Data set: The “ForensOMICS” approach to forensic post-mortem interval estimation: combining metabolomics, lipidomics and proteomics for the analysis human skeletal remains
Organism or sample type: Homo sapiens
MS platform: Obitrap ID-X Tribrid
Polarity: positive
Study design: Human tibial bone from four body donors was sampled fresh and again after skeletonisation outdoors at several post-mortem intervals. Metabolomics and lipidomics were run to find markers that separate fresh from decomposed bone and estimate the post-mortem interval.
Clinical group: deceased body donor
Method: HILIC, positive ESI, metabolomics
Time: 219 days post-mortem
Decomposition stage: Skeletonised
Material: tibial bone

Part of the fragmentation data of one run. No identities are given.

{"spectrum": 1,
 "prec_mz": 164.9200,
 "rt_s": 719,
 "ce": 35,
 "peaks": [[52.859, 100], [53.663, 72], [56.988, 77], [66.341, 73], [97.301, 93], [131.187, 81], [133.477, 83], [144.934, 92], [159.119, 78]]}

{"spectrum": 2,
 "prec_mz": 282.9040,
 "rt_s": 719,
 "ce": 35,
 "peaks": [[81.069, 48], [89.059, 100], [116.898, 45], [141.904, 44], [150.188, 42]]}

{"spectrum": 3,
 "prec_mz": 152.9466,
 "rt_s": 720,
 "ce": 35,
 "peaks": [[78.067, 75], [79.032, 74], [86.066, 75], [92.112, 77], [97.077, 78], [108.044, 100]]}

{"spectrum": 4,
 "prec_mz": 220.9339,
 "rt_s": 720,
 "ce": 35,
 "peaks": [[69.819, 24], [78.527, 22], [88.818, 22], [90.976, 100], [96.400, 22], [101.566, 21], [104.162, 21], [124.241, 21], [149.884, 22], [164.897, 20], [173.457, 95], [173.466, 54]]}

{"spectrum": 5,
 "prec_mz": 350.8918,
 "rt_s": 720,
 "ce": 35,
 "peaks": [[63.947, 52], [90.976, 91], [95.069, 69], [145.120, 60], [151.096, 100], [262.778, 64]]}

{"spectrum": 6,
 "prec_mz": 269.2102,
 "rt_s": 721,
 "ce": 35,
 "peaks": [[56.316, 32], [64.136, 36], [64.857, 34], [69.070, 36], [69.256, 33], [129.889, 30], [131.368, 34], [157.650, 34], [161.712, 38], [173.463, 100], [196.571, 40], [213.743, 31], [259.539, 34]]}

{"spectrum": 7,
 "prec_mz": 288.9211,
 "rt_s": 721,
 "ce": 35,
 "peaks": [[57.070, 36], [90.976, 100], [170.827, 12], [171.137, 47]]}

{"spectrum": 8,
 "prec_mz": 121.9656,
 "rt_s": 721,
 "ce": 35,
 "peaks": [[52.920, 86], [52.929, 100], [93.057, 96]]}

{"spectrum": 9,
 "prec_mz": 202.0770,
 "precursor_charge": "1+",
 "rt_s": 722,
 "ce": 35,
 "peaks": [[61.130, 3], [66.369, 3], [66.588, 4], [75.854, 4], [92.604, 3], [121.757, 3], [160.220, 3], [173.455, 7], [173.464, 15], [192.562, 3], [202.077, 100]]}

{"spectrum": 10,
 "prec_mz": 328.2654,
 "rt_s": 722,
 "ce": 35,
 "peaks": [[75.026, 37], [93.036, 54], [96.904, 17], [98.984, 100], [117.072, 26], [119.083, 19], [197.939, 17], [294.283, 19], [313.063, 18]]}

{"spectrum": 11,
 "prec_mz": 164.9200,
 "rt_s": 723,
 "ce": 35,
 "peaks": [[50.895, 76], [52.868, 74], [70.623, 81], [72.541, 78], [76.257, 99], [76.759, 81], [85.586, 77], [99.701, 89], [101.440, 81], [101.805, 82], [133.704, 100]]}

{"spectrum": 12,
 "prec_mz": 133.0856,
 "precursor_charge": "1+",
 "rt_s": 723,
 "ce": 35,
 "peaks": [[62.090, 37], [70.065, 77], [72.080, 100], [77.971, 37], [82.905, 36], [110.010, 45], [124.959, 47]]}

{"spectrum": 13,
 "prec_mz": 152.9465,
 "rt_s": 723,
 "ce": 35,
 "peaks": [[60.917, 87], [72.022, 90], [108.044, 100], [120.141, 95]]}

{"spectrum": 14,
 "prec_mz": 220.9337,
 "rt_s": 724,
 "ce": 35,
 "peaks": [[63.585, 15], [72.106, 18], [78.136, 18], [90.976, 100], [93.726, 16], [115.687, 16], [173.045, 15], [173.463, 65]]}

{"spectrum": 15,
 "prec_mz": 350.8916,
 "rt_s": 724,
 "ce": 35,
 "peaks": [[62.648, 18], [67.271, 21], [84.961, 18], [85.220, 17], [89.364, 27], [119.339, 19], [124.884, 20], [144.291, 21], [173.457, 100]]}

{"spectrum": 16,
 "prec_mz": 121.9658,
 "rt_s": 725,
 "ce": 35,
 "peaks": [[53.977, 59], [80.049, 66], [93.057, 100], [93.097, 55], [94.064, 61], [106.047, 62]]}

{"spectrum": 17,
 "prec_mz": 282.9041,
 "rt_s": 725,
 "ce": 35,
 "peaks": [[75.928, 44], [78.880, 44], [89.059, 100], [100.021, 55], [154.935, 47], [163.132, 53], [170.988, 52], [191.180, 52], [199.240, 47], [235.965, 52], [254.991, 55]]}

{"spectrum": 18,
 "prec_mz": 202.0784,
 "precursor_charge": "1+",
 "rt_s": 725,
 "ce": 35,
 "peaks": [[75.883, 3], [85.072, 3], [133.920, 3], [173.969, 4], [202.077, 100]]}

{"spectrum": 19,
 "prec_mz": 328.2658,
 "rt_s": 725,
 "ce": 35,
 "peaks": [[75.026, 65], [77.089, 18], [89.059, 25], [93.036, 73], [98.984, 100], [117.072, 29], [130.887, 17], [264.011, 19], [304.229, 20]]}

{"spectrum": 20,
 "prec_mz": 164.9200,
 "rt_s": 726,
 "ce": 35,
 "peaks": [[50.533, 82], [52.341, 75], [71.225, 87], [73.643, 100], [83.973, 89], [92.808, 73], [97.616, 72], [135.653, 78], [152.285, 74]]}

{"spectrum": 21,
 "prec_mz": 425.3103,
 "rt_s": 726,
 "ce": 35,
 "peaks": [[76.913, 47], [90.976, 100], [141.119, 47], [220.933, 65], [303.843, 51]]}

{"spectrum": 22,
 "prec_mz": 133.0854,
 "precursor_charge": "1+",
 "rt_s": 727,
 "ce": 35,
 "peaks": [[54.030, 43], [63.969, 43], [70.065, 69], [72.080, 100], [76.989, 46], [105.984, 52], [110.041, 43]]}

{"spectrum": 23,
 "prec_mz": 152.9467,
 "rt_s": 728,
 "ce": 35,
 "peaks": [[53.471, 92], [100.446, 89], [119.337, 90], [121.125, 100]]}

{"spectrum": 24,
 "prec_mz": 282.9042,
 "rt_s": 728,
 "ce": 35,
 "peaks": [[62.645, 24], [75.299, 25], [89.059, 80], [99.206, 26], [107.487, 25], [133.085, 36], [149.095, 32], [173.456, 61], [173.465, 100]]}

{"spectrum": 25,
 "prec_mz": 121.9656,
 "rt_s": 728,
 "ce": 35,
 "peaks": [[53.951, 46], [62.929, 70], [65.937, 48], [72.005, 54], [80.049, 56], [93.057, 82], [94.065, 100], [109.006, 51]]}

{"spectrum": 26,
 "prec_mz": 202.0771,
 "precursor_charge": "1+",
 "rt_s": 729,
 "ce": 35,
 "peaks": [[58.024, 3], [64.966, 3], [73.920, 3], [79.001, 3], [95.021, 3], [105.140, 3], [111.040, 3], [202.077, 100]]}

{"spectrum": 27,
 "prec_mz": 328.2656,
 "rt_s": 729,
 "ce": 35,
 "peaks": [[75.026, 33], [89.059, 23], [93.036, 64], [98.984, 100], [117.073, 36], [130.146, 17], [210.992, 16], [304.230, 24]]}

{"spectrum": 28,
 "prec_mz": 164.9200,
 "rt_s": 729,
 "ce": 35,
 "peaks": [[70.065, 100], [74.001, 98], [76.009, 95], [80.017, 97]]}

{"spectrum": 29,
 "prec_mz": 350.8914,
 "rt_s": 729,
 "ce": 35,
 "peaks": [[64.662, 41], [71.765, 41], [90.976, 54], [132.502, 39], [144.282, 54], [147.331, 39], [147.341, 59], [147.351, 85], [147.360, 89], [147.370, 71], [154.337, 42], [173.458, 100], [180.122, 56], [215.676, 43], [238.452, 42], [328.536, 42]]}

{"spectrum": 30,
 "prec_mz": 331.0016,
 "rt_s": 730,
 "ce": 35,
 "peaks": [[74.015, 11], [98.984, 100], [135.153, 10], [263.237, 11], [324.034, 10]]}

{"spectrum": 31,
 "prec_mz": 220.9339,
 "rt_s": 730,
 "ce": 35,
 "peaks": [[67.850, 16], [68.211, 17], [72.285, 16], [79.593, 16], [90.976, 100], [101.792, 19], [122.852, 20], [173.462, 63], [208.538, 19]]}

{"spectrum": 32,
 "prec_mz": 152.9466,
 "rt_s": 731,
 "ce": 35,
 "peaks": [[88.057, 79], [93.022, 73], [106.869, 100], [118.021, 74], [148.948, 84]]}

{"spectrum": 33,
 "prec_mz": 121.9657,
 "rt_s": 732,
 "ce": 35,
 "peaks": [[51.968, 39], [75.935, 37], [93.057, 100], [94.065, 61], [106.922, 37]]}

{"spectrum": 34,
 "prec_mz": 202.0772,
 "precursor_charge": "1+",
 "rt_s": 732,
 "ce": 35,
 "peaks": [[57.916, 4], [62.925, 3], [141.040, 3], [142.021, 3], [188.153, 3], [202.077, 100]]}

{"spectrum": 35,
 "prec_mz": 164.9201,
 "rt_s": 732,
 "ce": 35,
 "peaks": [[79.030, 100], [96.972, 90], [106.081, 90], [164.920, 95]]}

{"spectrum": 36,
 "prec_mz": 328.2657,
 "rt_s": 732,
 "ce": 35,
 "peaks": [[71.927, 15], [75.026, 32], [89.059, 34], [93.036, 62], [98.984, 100], [105.073, 16], [117.072, 29], [263.852, 17], [323.933, 16]]}

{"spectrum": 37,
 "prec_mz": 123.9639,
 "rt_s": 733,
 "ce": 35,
 "peaks": [[65.881, 56], [96.044, 100]]}

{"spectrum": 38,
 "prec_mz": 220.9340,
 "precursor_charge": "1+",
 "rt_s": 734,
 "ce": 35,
 "peaks": [[72.587, 19], [82.268, 19], [90.976, 100], [91.185, 19], [134.593, 22], [140.550, 21], [173.459, 78]]}

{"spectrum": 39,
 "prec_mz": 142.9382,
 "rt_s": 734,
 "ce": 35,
 "peaks": [[53.510, 83], [53.672, 89], [59.302, 95], [77.069, 86], [122.137, 93], [126.714, 93], [134.117, 100]]}

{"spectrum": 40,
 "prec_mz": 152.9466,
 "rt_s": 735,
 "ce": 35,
 "peaks": [[108.044, 100], [115.864, 65], [120.026, 84], [126.054, 91]]}

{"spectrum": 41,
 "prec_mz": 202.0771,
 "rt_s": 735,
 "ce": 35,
 "peaks": [[54.023, 4], [125.925, 3], [157.988, 3], [202.077, 100]]}

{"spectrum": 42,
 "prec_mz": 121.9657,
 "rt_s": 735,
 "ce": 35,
 "peaks": [[52.023, 100], [113.066, 97]]}

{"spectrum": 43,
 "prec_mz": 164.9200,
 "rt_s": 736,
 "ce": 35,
 "peaks": [[92.776, 90], [102.471, 77], [142.719, 81], [142.726, 84], [158.858, 100]]}

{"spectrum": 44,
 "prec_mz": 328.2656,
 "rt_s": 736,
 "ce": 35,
 "peaks": [[62.936, 15], [70.920, 14], [75.026, 17], [89.059, 19], [93.036, 68], [98.984, 100], [110.949, 15], [117.073, 18], [125.041, 14], [304.228, 15]]}

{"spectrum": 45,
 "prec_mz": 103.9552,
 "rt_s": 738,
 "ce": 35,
 "peaks": [[54.022, 33], [58.065, 52], [62.929, 100]]}

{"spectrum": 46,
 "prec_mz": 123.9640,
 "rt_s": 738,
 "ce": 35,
 "peaks": [[63.917, 63], [96.044, 63], [112.039, 100]]}

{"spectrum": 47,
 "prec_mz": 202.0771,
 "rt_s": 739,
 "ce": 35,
 "peaks": [[63.015, 4], [64.960, 3], [88.902, 3], [163.017, 4], [202.077, 100]]}

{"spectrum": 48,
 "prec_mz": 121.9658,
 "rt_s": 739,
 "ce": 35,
 "peaks": [[58.443, 76], [59.180, 60], [62.313, 58], [75.806, 66], [87.269, 66], [94.065, 100], [94.519, 62], [94.754, 64], [118.784, 71]]}

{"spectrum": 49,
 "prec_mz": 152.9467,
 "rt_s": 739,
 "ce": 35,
 "peaks": [[57.443, 89], [65.546, 99], [66.909, 100], [72.957, 78], [76.115, 90], [94.809, 83], [106.331, 87]]}

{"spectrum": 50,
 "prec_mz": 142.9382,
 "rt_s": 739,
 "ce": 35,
 "peaks": [[52.812, 92], [62.664, 96], [86.111, 100], [105.622, 95], [106.458, 100], [117.639, 88], [120.840, 95], [133.331, 100]]}

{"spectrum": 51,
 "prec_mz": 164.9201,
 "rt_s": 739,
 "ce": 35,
 "peaks": [[51.672, 67], [59.267, 65], [71.817, 69], [77.318, 74], [80.478, 69], [84.949, 69], [125.193, 66], [150.228, 71], [153.397, 83], [159.140, 69], [164.920, 100]]}

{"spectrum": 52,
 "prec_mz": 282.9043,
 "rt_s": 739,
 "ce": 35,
 "peaks": [[89.059, 100], [103.882, 51], [191.052, 54], [241.846, 56]]}

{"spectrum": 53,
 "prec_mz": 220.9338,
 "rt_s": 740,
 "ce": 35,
 "peaks": [[61.101, 13], [61.179, 13], [80.318, 13], [90.976, 81], [101.210, 13], [105.944, 14], [120.450, 13], [173.454, 33], [173.462, 100], [173.470, 16], [178.940, 13], [195.714, 17]]}

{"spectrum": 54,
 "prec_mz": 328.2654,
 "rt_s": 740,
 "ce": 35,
 "peaks": [[75.026, 52], [79.079, 18], [89.059, 26], [93.036, 87], [98.984, 100], [116.956, 18], [117.073, 36], [118.954, 17], [201.257, 19]]}

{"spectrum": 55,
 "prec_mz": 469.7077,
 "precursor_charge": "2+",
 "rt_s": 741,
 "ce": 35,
 "peaks": [[102.090, 12], [108.054, 11], [109.041, 11], [110.071, 22], [116.548, 16], [149.387, 14], [160.148, 20], [161.750, 18], [162.633, 20], [173.448, 18], [173.462, 100], [187.280, 17], [194.273, 18], [209.103, 26], [285.133, 20], [452.184, 21], [730.316, 29], [838.208, 24]]}

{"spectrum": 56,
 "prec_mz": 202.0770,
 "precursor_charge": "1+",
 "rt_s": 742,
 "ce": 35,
 "peaks": [[59.943, 3], [85.010, 3], [91.044, 3], [99.108, 3], [110.915, 3], [114.971, 3], [202.077, 100]]}

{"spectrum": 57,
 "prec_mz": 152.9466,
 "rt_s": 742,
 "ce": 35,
 "peaks": [[90.972, 86], [122.029, 100], [147.929, 94]]}

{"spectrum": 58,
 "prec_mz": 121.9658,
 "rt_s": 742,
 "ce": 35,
 "peaks": [[56.986, 80], [93.057, 100], [94.065, 81]]}

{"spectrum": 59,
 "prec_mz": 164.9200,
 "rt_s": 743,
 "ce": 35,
 "peaks": [[50.185, 72], [51.540, 91], [54.820, 75], [68.052, 83], [99.537, 87], [101.112, 73], [105.767, 80], [106.539, 99], [113.830, 66], [137.760, 78], [162.561, 75], [162.604, 81], [164.919, 100]]}

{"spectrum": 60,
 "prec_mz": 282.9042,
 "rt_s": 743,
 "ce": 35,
 "peaks": [[63.021, 56], [89.059, 100], [104.121, 59], [130.106, 49], [229.095, 57], [273.282, 47]]}

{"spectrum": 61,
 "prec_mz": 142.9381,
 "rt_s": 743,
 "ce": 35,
 "peaks": [[59.515, 93], [61.145, 94], [66.650, 81], [66.765, 100], [72.181, 88], [83.205, 95], [84.424, 82], [86.377, 91], [86.790, 80], [92.662, 90], [106.522, 90], [125.698, 96]]}

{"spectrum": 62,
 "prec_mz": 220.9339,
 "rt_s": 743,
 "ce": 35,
 "peaks": [[90.976, 100], [137.020, 19], [138.059, 19], [186.104, 20]]}

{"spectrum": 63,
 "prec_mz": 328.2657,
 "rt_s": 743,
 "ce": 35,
 "peaks": [[65.896, 17], [75.026, 43], [89.059, 23], [93.036, 65], [98.984, 100], [117.072, 22], [205.755, 17]]}

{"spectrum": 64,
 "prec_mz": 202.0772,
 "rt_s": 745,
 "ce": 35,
 "peaks": [[62.620, 3], [66.272, 3], [67.977, 3], [69.442, 4], [88.733, 3], [102.091, 3], [108.322, 3], [173.458, 6], [173.466, 6], [202.077, 100]]}

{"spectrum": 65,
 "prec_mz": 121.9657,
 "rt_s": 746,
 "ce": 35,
 "peaks": [[93.057, 96], [94.065, 79], [105.069, 100]]}

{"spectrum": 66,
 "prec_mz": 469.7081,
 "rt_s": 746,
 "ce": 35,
 "peaks": [[76.041, 37], [110.071, 100], [209.102, 46], [334.146, 43], [459.389, 50]]}

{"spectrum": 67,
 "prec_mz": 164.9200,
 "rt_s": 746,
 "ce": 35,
 "peaks": [[59.966, 62], [93.058, 60], [136.077, 62], [161.913, 57], [164.920, 100]]}

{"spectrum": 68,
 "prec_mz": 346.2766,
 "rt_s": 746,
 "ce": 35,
 "peaks": [[61.019, 14], [71.933, 13], [75.026, 42], [93.036, 81], [97.122, 13], [117.072, 35], [164.920, 15], [192.771, 12], [304.230, 100]]}

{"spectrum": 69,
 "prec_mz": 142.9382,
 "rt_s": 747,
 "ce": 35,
 "peaks": [[56.937, 44], [70.493, 52], [87.307, 50], [107.857, 52], [118.967, 100]]}

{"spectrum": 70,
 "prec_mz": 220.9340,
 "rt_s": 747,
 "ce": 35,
 "peaks": [[61.584, 24], [71.528, 28], [86.903, 25], [88.184, 29], [90.780, 26], [90.976, 100], [92.604, 27], [119.654, 24], [168.554, 26], [173.456, 96], [173.465, 54]]}

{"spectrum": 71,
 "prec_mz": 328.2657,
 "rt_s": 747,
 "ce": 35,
 "peaks": [[75.026, 45], [89.059, 15], [89.960, 15], [93.036, 100], [96.117, 15], [98.984, 99], [101.005, 15], [117.073, 35], [289.335, 17], [304.230, 18]]}

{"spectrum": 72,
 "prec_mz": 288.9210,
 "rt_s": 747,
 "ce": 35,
 "peaks": [[57.070, 75], [90.976, 73], [171.137, 100], [180.816, 29], [237.272, 33], [237.907, 30], [281.267, 33]]}

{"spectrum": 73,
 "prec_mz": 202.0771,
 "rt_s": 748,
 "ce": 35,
 "peaks": [[64.971, 3], [91.065, 4], [112.004, 3], [145.968, 3], [202.077, 100]]}

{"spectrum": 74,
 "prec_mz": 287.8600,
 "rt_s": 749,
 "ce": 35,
 "peaks": [[57.033, 85], [59.964, 87], [144.821, 77], [153.174, 79], [160.037, 100], [197.896, 80]]}
